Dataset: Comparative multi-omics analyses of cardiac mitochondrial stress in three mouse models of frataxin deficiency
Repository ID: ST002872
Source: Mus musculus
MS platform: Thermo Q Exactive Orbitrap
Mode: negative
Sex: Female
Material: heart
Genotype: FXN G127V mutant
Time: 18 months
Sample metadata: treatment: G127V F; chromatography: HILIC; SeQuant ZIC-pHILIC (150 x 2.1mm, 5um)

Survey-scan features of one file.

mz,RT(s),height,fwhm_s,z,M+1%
179.014,1033,4.7e5,203,-,-
89.024,1038,3.4e6,34,-,-
88.004,1038,1.1e6,31,-,-
75.009,1038,9.2e5,294,-,-
87.009,1038,5.1e5,96,-,-
116.035,1042,5.9e5,291,-,-
129.019,1042,5.7e5,31,-,-
122.025,1042,4.1e5,33,1,8
131.035,1042,3.8e5,262,-,-
137.024,1042,2.6e5,261,-,-
155.002,1044,2.5e5,38,-,-
221.025,1045,5.4e5,204,-,-
127.015,1046,3.4e5,384,1,6
98.025,1046,1.9e5,429,1,7
101.024,1048,5.3e5,10,-,-
99.006,1049,1.6e5,171,-,-
223.020,1049,1.3e5,56,-,-
146.966,1049,1.2e5,28,-,-
89.024,1050,3.3e6,5,-,-
141.017,1050,2.8e6,170,1,4
127.001,1050,1.4e5,62,-,-
116.972,1050,1.4e5,60,-,-
